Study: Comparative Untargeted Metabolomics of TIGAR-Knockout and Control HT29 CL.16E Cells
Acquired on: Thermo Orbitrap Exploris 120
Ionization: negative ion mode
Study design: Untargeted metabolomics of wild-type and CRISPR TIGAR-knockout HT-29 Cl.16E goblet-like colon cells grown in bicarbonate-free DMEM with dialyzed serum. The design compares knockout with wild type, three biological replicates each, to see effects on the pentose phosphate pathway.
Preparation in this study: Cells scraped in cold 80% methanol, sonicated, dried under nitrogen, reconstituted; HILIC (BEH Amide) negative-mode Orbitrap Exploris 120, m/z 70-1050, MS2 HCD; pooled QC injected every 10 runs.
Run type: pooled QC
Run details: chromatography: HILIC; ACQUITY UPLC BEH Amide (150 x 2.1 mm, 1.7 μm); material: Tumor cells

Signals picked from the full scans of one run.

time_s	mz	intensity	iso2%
331	274.8722	5.2e5	-
331	667.1255	9.6e5	-
331	388.9443	9.6e5	-
331	432.9843	7.7e5	-
331	439.0856	7.3e5	-
331	273.0017	4.8e5	-
331	326.9890	4.8e5	-
331	253.0467	1.7e6	-
331	138.9802	1.2e6	-
331	93.0206	7.7e5	-
331	303.0294	7.4e5	-
331	293.5339	7.1e5	-
331	337.0171	6.4e5	-
331	632.0951	6.0e5	-
331	453.0180	5.3e5	-
332	431.0366	6.0e5	-
332	353.0288	4.6e5	-
332	305.5511	1.3e6	-
332	708.0902	6.8e5	-
332	308.0055	5.6e5	-
332	553.0917	1.1e6	-
332	338.0487	9.2e5	-
332	261.0728	8.9e5	-
332	295.5477	7.5e5	-
332	224.9805	5.7e5	-
332	73.0295	4.4e5	-
333	505.9788	2.5e6	-
333	178.8843	2.4e6	-
333	393.1080	1.4e6	-
333	158.9160	1.3e6	-
333	117.0193	1.3e6	-
333	102.0560	5.8e5	-
333	96.9772	5.6e5	-
333	252.4858	4.3e5	-
333	426.0221	4.1e5	-
333	581.1341	1.7e6	-
333	127.0513	8.7e5	-
333	96.9649	7.8e5	-
333	446.9496	6.0e5	-
333	118.9516	4.7e5	-
333	178.9222	4.0e5	-
334	136.9646	7.5e5	-
334	398.0525	4.7e5	-
334	252.9519	1.3e6	-
334	797.1135	5.4e5	-
334	310.9575	3.3e6	-
334	184.9856	3.0e6	-
334	577.0113	2.0e6	-
334	120.0316	1.6e6	-
334	254.9006	1.1e6	-
334	93.0207	8.7e5	-
334	232.9024	4.0e5	-
335	166.9751	3.5e6	-
335	638.0308	1.6e6	-
335	210.9917	1.2e6	-
335	782.0599	5.7e5	-
335	322.9577	5.6e5	-
335	84.0454	4.9e5	-
335	84.4538	2.4e6	-
335	73.5674	1.4e6	-
335	229.0466	9.3e5	-
335	488.8769	7.0e5	-
335	95.3403	6.8e5	-
335	978.0129	6.0e5	-
335	247.0573	5.6e5	-
335	84.5653	4.9e5	-
335	956.0319	2.2e6	-
335	198.9834	1.1e6	-
335	406.5423	7.0e5	-
335	880.0367	5.9e5	-
335	412.8683	4.6e5	-
336	88.0404	2.3e6	-
336	98.9739	1.5e6	-
336	178.9402	7.8e5	-
336	254.9133	3.0e6	-
336	196.9761	2.7e6	-
336	121.0408	1.7e6	-
336	152.9863	4.7e5	-
337	278.9497	2.8e6	-
337	216.9284	2.4e6	-
337	412.8830	1.7e6	-
337	198.9179	1.5e6	-
337	390.8998	1.5e6	-
337	356.9988	1.2e6	-
337	401.0153	7.3e5	-
337	330.8796	7.3e5	-
337	415.9900	6.5e5	-
337	428.8559	4.3e5	-
337	609.1290	1.1e6	-
337	293.9899	5.9e5	-
337	510.8596	4.9e5	-
337	610.7996	1.1e6	-
337	93.0206	9.6e5	-
337	316.8689	5.4e5	-
338	334.8797	3.3e6	-
338	178.8843	2.9e6	-
338	652.7566	4.6e5	-
338	394.8458	4.3e5	-
338	197.8950	8.9e5	-
338	136.9647	5.9e5	-
338	194.9005	4.3e5	-
338	631.0125	4.2e5	-
338	421.0552	4.1e5	-
338	533.0363	1.1e6	-
338	585.0767	5.4e5	-
339	320.0558	1.1e6	-
339	457.0408	5.5e5	-
339	487.1000	5.4e5	-
339	262.0503	5.1e5	-
339	112.9611	2.0e6	-
339	648.0030	1.7e6	-
339	790.1397	1.0e6	-
339	888.1148	7.7e5	-
339	319.0719	6.6e5	-
339	359.0633	4.5e5	-
339	692.1619	3.5e6	9
339	905.1050	1.2e6	-
339	254.0783	8.4e5	-
339	474.0310	7.0e5	-
339	1003.0831	6.6e5	-
339	289.0332	5.8e5	-
339	572.0086	4.9e5	-
340	594.1853	3.0e6	9
340	807.1293	2.4e6	-
340	78.9574	1.1e6	-
340	575.1985	7.7e5	-
340	949.2657	7.6e5	-
340	851.2872	4.6e5	-
340	512.0155	4.1e5	-
340	513.1984	2.5e6	-
340	323.0287	1.8e6	-
340	868.2775	1.7e6	-
340	120.0316	1.6e6	-
340	966.2547	1.1e6	-
340	93.0206	1.1e6	-
340	432.0493	8.5e5	-
340	175.0248	8.4e5	-
340	417.5609	8.0e5	-
340	832.3011	7.8e5	-
340	770.3005	5.9e5	-
340	546.1119	5.7e5	-
340	192.9883	5.2e5	-
340	292.0723	4.7e5	-
340	934.1064	4.7e5	-
340	185.0223	4.4e5	-
340	836.1298	3.3e6	-
340	203.0871	1.9e6	-
340	302.1011	1.7e6	-
340	113.0244	1.6e6	-
340	442.1247	1.4e6	-
340	181.0272	1.1e6	-
340	601.0098	8.6e5	-
340	780.2252	7.1e5	-
340	839.2210	5.9e5	-
340	85.0295	5.9e5	-
340	682.2493	5.1e5	-
340	289.0098	4.5e5	-
340	213.0170	4.4e5	-
341	290.5554	1.4e6	-
341	445.0530	8.5e5	-
341	523.1232	6.6e5	-
341	225.0516	5.0e5	-
341	338.0489	4.2e5	-
341	144.7585	3.9e5	-
341	266.0200	9.6e5	-
342	352.0933	6.1e5	-
342	96.9773	5.0e5	-
342	554.0866	5.1e5	-
343	240.0514	1.9e6	-
343	112.9611	1.8e6	-
343	394.9782	2.7e6	-
343	116.0717	5.9e5	-
343	292.9235	1.4e6	-
343	470.0106	5.6e5	-
343	476.0443	5.4e5	-
344	120.0316	1.3e6	-
344	216.9284	1.3e6	-
344	314.9054	1.3e6	-
344	356.9992	1.1e6	-
344	93.0207	8.1e5	-
344	307.1147	7.3e5	-
344	418.0284	5.0e5	-
344	194.9005	4.1e5	-
344	197.8949	9.9e5	-
344	414.8455	1.7e6	-
344	412.8828	5.2e5	-
345	178.8843	3.1e6	-
345	512.8228	1.2e6	-
345	436.8277	5.4e5	-
345	120.0316	1.2e6	-
346	394.8459	1.1e6	-
346	563.1237	6.5e5	-
346	474.8125	5.6e5	-
346	534.8046	4.6e5	-
346	320.9894	4.3e5	-
346	352.9675	2.6e6	8
346	576.0275	1.0e6	-
346	258.0385	8.3e5	-
347	422.0872	2.8e6	-
347	136.9646	1.2e6	-
347	581.1343	1.2e6	-
347	594.0381	5.3e5	-
347	174.9885	4.1e5	-
347	292.9469	7.3e5	-
347	558.0170	7.0e5	-
347	272.8836	4.8e5	-
348	307.0242	3.9e5	-
348	154.0275	2.3e6	-
348	120.0316	1.5e6	-
348	93.0207	8.4e5	-
348	466.0020	8.1e5	22
348	610.0841	7.6e5	-
349	184.9856	2.5e6	-
349	168.9906	1.3e6	-
349	166.9751	1.3e6	-
349	136.9645	1.3e6	-
349	399.9237	9.3e5	-
349	229.0119	7.5e5	-
349	237.9020	6.8e5	-
349	306.9628	6.8e5	-
349	101.0244	6.2e5	-
349	448.0051	5.3e5	-
349	150.9802	4.8e5	-
349	156.9364	4.5e5	-
349	565.9553	4.2e5	-
349	218.9466	4.2e5	-
349	158.9254	3.4e6	-
349	138.9802	3.2e6	-
349	290.9677	2.4e6	-
349	398.9551	1.6e6	-
349	278.9497	1.5e6	-
349	299.0151	1.3e6	-
349	313.0444	1.2e6	-
349	523.9991	1.2e6	-
349	503.9995	7.7e5	-
349	257.0068	7.3e5	-
349	159.0299	6.9e5	-
349	226.9962	6.8e5	-
349	346.0552	6.7e5	-
349	201.0380	6.7e5	-
349	353.0289	5.5e5	-
349	99.0087	5.3e5	-
349	358.9471	5.3e5	-
349	380.9440	4.9e5	-
349	686.0523	4.8e5	-
349	388.9441	4.6e5	-
349	296.9239	4.5e5	-
349	216.9575	4.3e5	-
349	399.0093	4.0e5	-
349	277.0329	3.3e6	-
349	300.9787	1.5e6	-
349	519.0521	1.5e6	-
349	222.0619	1.2e6	-
349	199.0013	1.1e6	-
349	359.1189	1.0e6	-
349	337.0001	7.8e5	-
349	424.9888	7.5e5	-
349	415.0048	6.4e5	-
349	352.9942	5.9e5	-
349	378.9808	5.6e5	-
349	496.9321	4.9e5	-
350	87.0087	2.1e6	-
350	278.9813	1.5e6	-
350	416.9656	1.5e6	-
350	117.0193	9.4e5	-
350	319.0435	8.5e5	-
350	221.0123	8.3e5	-
350	533.0314	7.1e5	-
350	354.0604	6.4e5	-
350	203.0814	5.9e5	-
350	430.9449	5.6e5	-
350	141.0193	5.2e5	-
350	238.8995	5.2e5	-
350	311.1687	4.9e5	-
350	136.9646	1.1e6	-
350	534.5685	7.1e5	-
350	338.9158	6.5e5	-
350	153.9911	5.7e5	-
350	125.0244	5.3e5	-
350	294.9082	4.9e5	-
350	255.9127	4.9e5	-
350	370.9784	4.3e5	-
350	219.0486	4.2e5	-
350	609.0816	3.3e6	-
350	233.9575	3.1e6	-
350	314.8801	2.9e6	-
350	577.0113	2.3e6	-
350	296.8695	2.2e6	-
350	137.9406	1.6e6	-
350	595.0219	1.3e6	-
350	225.0994	1.3e6	-
350	214.9419	1.1e6	-
350	339.1994	1.0e6	-
350	325.1844	8.9e5	-
350	606.0744	5.9e5	-
350	677.1124	5.3e5	-
350	278.9133	4.8e5	-
350	175.9465	4.6e5	-
350	402.0375	3.9e5	-
351	306.0397	1.6e6	-
351	174.9374	5.2e5	-
351	232.9525	7.0e5	-
351	513.1228	1.5e6	-
351	309.0398	4.9e5	-
352	415.1454	2.5e6	-
352	439.0860	1.4e6	-
352	643.1169	6.7e5	20
353	274.8723	2.1e6	-
353	295.9133	7.0e5	-
353	120.0316	1.2e6	-
353	374.8462	1.1e6	-
353	93.0207	7.8e5	-
353	485.9720	6.3e5	-
353	352.8487	3.9e5	-
354	272.8835	8.7e5	-
354	96.9601	3.0e6	-
354	652.1715	4.4e5	-
354	480.9720	9.7e5	-
354	136.9646	8.1e5	-
354	542.9281	6.7e5	-
354	500.9720	5.1e5	-
354	442.9747	4.3e5	-
355	306.9991	5.0e5	-
355	120.0314	1.1e6	-
355	195.9058	6.9e5	-
355	380.0152	4.4e5	-
355	323.0286	4.0e5	-
355	535.0844	9.1e5	-
355	93.0207	8.2e5	-
356	173.0091	2.0e6	-
356	87.0087	1.5e6	-
356	129.0194	9.1e5	-
356	85.0295	8.3e5	-
356	96.9776	6.5e5	-
356	620.0200	1.4e6	-
356	309.5065	1.1e6	-
356	840.0451	1.1e6	-
357	349.0536	5.1e5	-
357	441.0328	7.2e5	-
357	130.9986	4.4e5	-
358	74.1187	1.3e6	-
358	334.1257	9.5e5	-
358	114.9582	7.0e5	-
358	709.1216	3.4e6	-
358	334.0263	2.3e6	-
358	306.0673	2.3e6	-
358	480.9824	1.2e6	-
358	689.0459	8.4e5	62
358	668.5632	7.9e5	-
358	335.0252	5.8e5	-
358	280.1039	5.0e5	-
358	765.0414	2.6e6	50
358	306.0765	1.8e6	-
358	338.0488	1.6e6	-
358	120.0316	1.3e6	-
358	361.9957	1.3e6	-
358	667.5644	1.1e6	-
358	649.1006	8.3e5	-
358	502.9513	7.4e5	21
358	650.0976	6.0e5	-
358	74.3405	5.9e5	-
358	538.0222	5.0e5	-
358	363.9910	4.8e5	-
358	143.0462	4.5e5	-
358	557.0485	3.9e5	-
359	128.0353	1.1e6	-
359	688.0921	7.9e5	-
359	640.1035	5.4e5	-
359	515.1020	4.7e5	-
359	974.1397	3.9e5	-
359	633.1269	3.2e6	10
359	203.0871	1.3e6	-
359	673.0567	8.4e5	18
359	731.1037	7.9e5	-
359	639.1043	7.7e5	-
359	254.0784	6.4e5	-
359	362.9938	4.4e5	-
359	710.1240	9.4e5	-
359	296.0634	7.7e5	-
359	89.0428	7.0e5	-
359	196.9943	5.8e5	-
359	320.0554	5.5e5	-
359	232.9247	4.8e5	-
360	489.9933	6.6e5	-
360	112.9611	2.0e6	-
360	308.9782	6.7e5	-
360	511.9628	5.1e5	-
360	93.0207	7.5e5	-
360	211.0013	6.6e5	-
361	178.8843	8.0e5	-
362	252.9243	1.3e6	-
362	310.9299	4.4e5	-
362	312.8912	1.7e6	-
362	96.9601	1.6e6	-
362	154.9474	1.2e6	-
362	95.9802	1.1e6	-
362	116.9286	8.8e5	-
362	218.9467	8.6e5	-
362	96.9776	6.7e5	-
362	235.9132	4.7e5	-
